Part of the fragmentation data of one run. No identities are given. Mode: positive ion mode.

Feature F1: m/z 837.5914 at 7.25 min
133.0926 5
184.0737 6
561.3214 6
833.4882 7
833.5550 10
833.6360 8
834.0367 6
834.4861 9
834.5745 11
835.5765 26
837.5909 999

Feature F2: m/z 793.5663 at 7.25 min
297.2770 6
735.5204 8
789.5154 10
789.6052 12
790.0087 15
790.5101 7
791.5463 27
793.5649 999

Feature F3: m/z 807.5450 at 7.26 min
184.0733 12
283.2607 15
284.2668 16
551.3060 18
803.5956 14
804.5175 9
804.5723 7
805.0084 7
805.5618 18
807.5452 999

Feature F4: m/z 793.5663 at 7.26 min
735.5348 5
736.5318 5
789.4489 6
789.5112 15
790.0089 11
790.4379 8
790.5034 10
790.5459 11
790.6080 10
791.4435 6
791.5444 30
793.5659 999

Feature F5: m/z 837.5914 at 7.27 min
184.0743 7
833.5525 11
833.6381 15
834.5558 9
834.6520 7
835.5584 22
837.5908 999

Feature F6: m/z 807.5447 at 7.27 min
184.0724 8
283.2608 9
284.2683 9
551.3057 6
803.5417 5
803.5975 13
804.5190 12
804.5897 12
805.0176 8
805.5171 11
805.5722 11
807.5449 999

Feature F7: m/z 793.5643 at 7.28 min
177.1102 7
789.4572 5
789.5208 12
789.6141 12
789.9973 6
790.4547 9
790.5265 13
790.6024 12
791.5508 26
793.5633 999

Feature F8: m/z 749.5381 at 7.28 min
177.1102 9
243.1487 7
271.2406 6
272.2662 5
297.2780 7
691.5002 7
745.4327 6
745.5060 9
745.9754 17
746.4585 6
746.4962 9
746.5409 5
747.5234 38
749.5384 999

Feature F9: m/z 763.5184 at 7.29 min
283.2610 6
284.2674 9
507.2794 7
759.5720 7
760.5657 8
761.5353 7
763.5189 999

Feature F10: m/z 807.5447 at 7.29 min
184.0770 14
283.2638 10
284.2670 11
551.3041 10
749.5404 6
803.5317 10
803.5714 14
804.0169 5
804.5150 28
804.5906 11
805.0170 14
805.4778 11
805.5612 27
806.0075 5
807.5445 999

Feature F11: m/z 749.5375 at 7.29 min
177.1127 6
297.2727 12
311.2962 7
665.4393 5
745.5067 14
745.9774 10
746.4866 18
747.4991 21
747.5261 23
749.5388 999

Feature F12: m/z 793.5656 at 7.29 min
131.0674 8
311.2850 5
735.5292 6
736.5217 5
789.4943 10
789.5353 14
789.6148 15
790.0104 7
790.5322 11
790.5535 11
790.6271 9
791.1797 6
791.4991 14
791.5336 14
791.8367 11
793.5660 999

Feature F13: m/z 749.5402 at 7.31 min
89.0600 5
133.0863 5
311.2889 13
312.2923 5
745.4736 5
745.5899 5
745.9894 12
746.4832 13
747.4677 9
747.5170 23
749.5377 999

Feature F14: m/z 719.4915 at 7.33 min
89.0592 6
184.0715 10
283.2623 7
284.2643 6
311.2934 11
312.2945 8
463.2555 6
716.4614 34
716.9624 28
717.3961 6
717.4696 15
717.5079 14
717.9686 9
719.4929 999

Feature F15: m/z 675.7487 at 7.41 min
89.0583 63
95.0856 30
133.0863 119
155.0968 31
166.0853 32
177.1124 54
184.0716 64
210.1063 46
311.2948 460
312.3001 48
323.8470 69
353.2025 30
361.2537 41
409.7915 43
558.3668 28
668.0978 45
672.4418 173
672.5293 42
672.9470 60
673.4544 241
673.4776 310
673.7614 227
674.0964 216
675.7457 999

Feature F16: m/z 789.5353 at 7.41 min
85.0997 10
89.0604 8
97.1012 11
111.1153 7
132.0722 8
133.0842 15
184.0711 15
227.2326 9
257.2508 11
271.2529 9
309.2755 12
507.2813 16
553.3062 8
559.3857 7
562.3867 7
593.3144 11
649.4471 9
689.0592 8
727.5626 8
728.5639 10
771.5769 9
785.4885 12
785.5438 18
785.5969 12
786.5884 17
787.5141 15
787.5874 13
789.5334 999

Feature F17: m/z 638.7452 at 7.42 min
85.1003 48
89.0600 334
117.0915 58
131.0705 43
131.1075 52
133.0850 259
144.0735 50
166.0896 77
175.0993 54
177.1123 193
183.2122 42
188.1045 66
210.1146 61
221.1374 61
232.1290 53
265.1628 43
267.2683 41
271.2637 75
285.2806 77
311.2939 999
312.3002 210
321.2353 46
329.3103 46
635.4185 190
635.9180 224
636.4183 103
637.0357 46

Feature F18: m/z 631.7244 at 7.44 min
89.0586 85
117.0886 20
124.0806 29
133.0852 76
144.0771 35
166.0916 27
177.1134 56
188.1008 27
210.1145 37
215.1474 15
221.1392 22
232.1288 43
311.2943 305
312.2995 84
343.2423 16
377.2208 18
383.2065 16
397.9261 18
624.3923 17
624.7249 20
628.4061 72
628.9083 44
629.4169 74
629.4619 55
629.7336 116
630.0661 62
631.7209 999

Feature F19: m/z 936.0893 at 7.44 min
85.1012 15
133.0870 14
177.1136 14
188.1017 10
221.1386 21
265.1658 12
287.1761 11
311.2942 247
312.3013 51
443.3792 11
465.2630 10
877.5009 11
931.6370 12
932.5759 26
933.1051 210
933.6041 140
934.1082 67
936.0869 999

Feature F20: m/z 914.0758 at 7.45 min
89.0582 19
133.0846 26
144.0738 11
177.1089 12
221.1409 14
311.2934 259
312.2971 46
333.1999 12
902.5967 12
909.6495 26
910.5679 17
910.6472 38
911.0904 165
911.5979 140
912.0964 95
914.0714 999

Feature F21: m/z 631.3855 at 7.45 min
81.0307 23
89.0611 27
117.0882 25
133.0856 73
144.0774 24
166.0888 27
177.1102 70
221.1340 24
232.1307 22
254.1431 23
309.2764 77
310.2811 25
311.2949 320
312.2994 71
313.3017 22
343.2517 25
353.1935 22
624.3943 36
628.4172 74
628.9027 36
629.4574 190
629.7332 130
631.3860 999

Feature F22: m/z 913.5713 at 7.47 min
89.0561 16
124.0819 12
133.0872 37
177.1104 19
188.1015 16
221.1425 12
232.1376 10
311.2946 214
312.2965 42
313.3034 10
377.2205 11
437.3433 11
445.3534 9
455.3538 10
771.9490 15
880.5618 24
881.0642 11
881.5811 11
892.5892 17
903.0820 14
909.1263 14
909.6206 86
910.5749 37
910.6320 67
911.0934 119
911.5016 11
911.5980 181
913.5710 999

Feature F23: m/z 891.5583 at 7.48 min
89.0577 29
133.0846 31
144.0785 15
177.1098 15
178.1115 10
311.2925 247
312.2983 27
353.2286 11
858.5526 25
859.0621 13
859.4918 11
859.5538 13
887.6161 12
888.5537 14
888.5908 17
889.0806 181
889.5820 198
891.5569 999

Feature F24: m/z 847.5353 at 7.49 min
89.0568 15
133.0850 32
177.1127 14
199.1261 10
265.1658 11
311.2942 220
312.2968 39
837.0409 10
844.5287 9
845.0550 168
845.5573 173
847.5317 999

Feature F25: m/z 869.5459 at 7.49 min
89.0602 22
133.0840 32
311.2944 221
312.3006 44
836.5280 16
837.0453 15
837.5507 14
865.5995 41
866.6118 32
867.0700 157
867.5688 175
869.5463 999

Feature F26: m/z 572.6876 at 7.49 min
89.0590 57
117.0895 13
133.0836 70
166.0903 46
177.1104 38
188.1009 15
199.0914 15
221.1357 25
254.1419 29
267.2647 25
311.2943 261
312.2993 34
321.2279 15
343.2451 15
540.3557 15
569.3201 19
569.3804 220
569.8763 205
570.3896 122
570.6769 21
570.8787 17
571.0198 25
572.6846 999

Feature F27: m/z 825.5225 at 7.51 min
89.0582 16
133.0855 26
177.1133 25
221.1381 12
243.1499 11
311.2944 256
312.2980 52
814.5228 13
821.5762 21
822.5658 15
822.5900 13
823.0408 196
823.5440 198
825.5195 999

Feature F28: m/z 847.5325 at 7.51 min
89.0586 11
133.0835 22
221.1407 13
243.1530 8
311.2940 190
312.2978 44
814.5294 10
837.0429 13
844.5565 14
845.0524 137
845.5555 153
847.5330 999

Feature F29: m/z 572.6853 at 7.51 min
133.0824 38
311.2938 240
312.3003 51
569.3975 825
569.8826 206
570.4014 430
570.8707 54
571.0142 43
572.6849 999

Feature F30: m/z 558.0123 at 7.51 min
89.0597 105
113.1356 19
124.0817 16
133.0842 46
166.0892 41
177.1086 39
188.1060 33
221.1395 22
232.1296 21
243.1514 21
267.2689 36
276.1530 16
311.2952 276
312.2974 57
313.2852 17
333.1880 15
343.2520 30
519.3087 17
554.3743 29
554.8759 60
555.3746 88
555.8701 26
556.0126 29
556.3408 47
556.4300 15
558.0100 999

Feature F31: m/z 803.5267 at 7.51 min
89.0588 70
133.0862 152
177.1125 91
221.1389 60
265.1644 44
311.2940 999
312.2969 243
801.0271 236
801.5293 338

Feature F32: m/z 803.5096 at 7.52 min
89.0592 29
133.0851 32
177.1126 22
221.1382 16
243.1511 17
311.2940 264
312.2982 63
792.5180 13
793.0106 13
801.0272 200
801.5305 174
803.5062 999

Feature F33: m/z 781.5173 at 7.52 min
89.0588 104
133.0844 128
177.1118 102
221.1396 73
243.1485 44
265.1649 44
311.2947 999
312.2994 267
313.3030 44
777.5661 77
778.5659 67
779.0146 243
779.5214 255

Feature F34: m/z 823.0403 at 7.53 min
89.0575 66
133.0856 71
166.0895 86
177.1144 48
184.0732 48
221.1408 43
311.2952 999
312.2979 245
421.2955 47
683.4061 40
792.5175 54
793.0148 54
793.5192 74
819.5814 194
820.5882 100
821.0645 123
823.0447 659

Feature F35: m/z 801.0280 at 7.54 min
89.0599 151
133.0848 59
177.1112 113
311.2941 999
312.2986 189
792.5192 45
793.0129 62
797.5466 44
798.5468 68
799.0516 57
801.0283 606

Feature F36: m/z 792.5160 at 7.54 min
89.0586 72
133.0848 145
166.0882 45
177.1147 62
311.2926 999
312.2974 242
343.2416 50
365.7600 41
759.4805 68
759.9796 88
788.4823 70
788.6018 72
788.9783 85
789.4796 307
789.6192 58
789.9898 194
790.4771 88
790.5275 67
790.9658 51
792.5117 67

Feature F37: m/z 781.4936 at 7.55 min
89.0588 8
133.0845 18
177.1110 15
311.2937 168
312.2994 34
770.5024 9
770.9968 12
771.5061 8
777.5434 18
778.4890 11
778.5365 17
779.0153 194
779.5150 158
781.4929 999

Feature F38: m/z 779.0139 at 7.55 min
89.0597 119
133.0868 126
144.0744 45
177.1097 53
221.1397 60
311.2947 999
312.2966 245
748.4871 46
748.9950 51
770.5093 85
771.0048 47
775.5428 128
776.5319 91
777.0361 62
779.0137 725

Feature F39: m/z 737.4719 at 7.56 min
89.0594 49
133.0849 35
177.1117 25
221.1387 18
311.2943 304
312.2969 82
313.2986 14
726.4713 14
733.5372 26
734.5478 18
734.9886 126
735.4935 92
737.4669 999

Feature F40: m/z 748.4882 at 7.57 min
89.0601 107
133.0866 130
177.1137 81
210.1172 72
254.1395 44
311.2946 999
312.2942 311
313.2982 44
321.2336 53
715.9578 51
744.4551 81
744.9535 105
745.4679 101
745.5069 107
745.5713 41
745.9550 96
746.4680 50
746.9720 51
748.4901 143

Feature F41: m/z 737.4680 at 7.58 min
89.0584 14
133.0857 17
177.1133 16
221.1380 9
265.1659 7
311.2942 159
312.2983 41
726.4742 17
726.9743 15
727.4814 7
733.5430 11
734.4564 9
734.5443 12
734.9880 167
735.4900 127
737.4665 999

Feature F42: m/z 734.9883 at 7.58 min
89.0599 45
133.0852 150
177.1119 50
311.2942 999
312.2978 259
726.4850 81
726.9800 49
731.4919 61
731.5308 108
732.5139 105
733.0132 45
734.9896 696

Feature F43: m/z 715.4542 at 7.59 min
89.0594 18
133.0851 24
177.1107 21
199.1241 6
221.1363 19
311.2942 148
312.2970 39
704.4636 13
704.9693 13
712.9761 147
713.4787 118
715.4539 999

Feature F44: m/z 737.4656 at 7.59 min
89.0584 26
117.0897 8
133.0844 13
144.0760 10
177.1097 12
210.1172 14
232.1284 8
243.1168 8
311.2948 180
312.2985 39
329.3009 8
365.2578 9
726.4738 18
726.9695 11
733.5009 34
733.5395 22
734.5298 49
734.9916 132
735.4946 135
737.4667 999

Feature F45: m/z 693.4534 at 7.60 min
133.0855 82
177.1127 115
311.2947 999
312.2982 213
682.9543 54
690.5132 59
690.9631 254
691.4642 170

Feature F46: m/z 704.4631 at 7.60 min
89.0591 121
133.0869 80
144.0762 48
177.1106 84
254.1402 40
276.1543 42
311.2928 999
312.2979 237
700.9326 51
701.4268 161
701.4814 95
701.9325 91
702.4221 59
702.4908 70
702.9340 44

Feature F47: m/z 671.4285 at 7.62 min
89.0584 18
133.0852 31
177.1106 26
199.1260 10
221.1384 17
243.1490 9
311.2946 195
312.2972 48
660.4348 24
660.9348 15
661.4388 9
668.9488 109
669.4514 105
671.4268 999

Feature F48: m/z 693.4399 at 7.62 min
87.0460 6
89.0589 12
133.0848 17
177.1114 16
184.0733 9
188.1032 7
199.1044 7
311.2948 154
312.2969 40
313.2948 6
660.4349 9
682.4476 22
682.5089 7
682.9523 8
683.4488 9
689.4871 15
690.4910 44
690.9597 100
691.4653 112
693.4406 999

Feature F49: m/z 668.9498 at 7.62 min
89.0587 136
133.0854 105
177.1123 88
184.0733 131
311.2932 999
312.2981 152
660.4308 83
660.9395 66
666.4406 73
666.9789 44
667.4347 70
668.9503 413

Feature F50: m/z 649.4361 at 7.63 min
89.0583 127
117.0889 49
133.0854 115
177.1116 102
221.1372 63
311.2947 999
312.2975 230
638.9205 42
646.4876 57
646.9363 177
647.4015 47
647.4399 135

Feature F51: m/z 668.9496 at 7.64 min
133.0877 90
161.1273 43
177.1093 77
184.0731 265
254.1473 57
311.2945 999
312.2988 221
473.3493 54
638.4259 42
660.4334 54
660.9457 66
665.4166 96
665.9429 63
666.4436 171
667.4009 40
668.9478 375
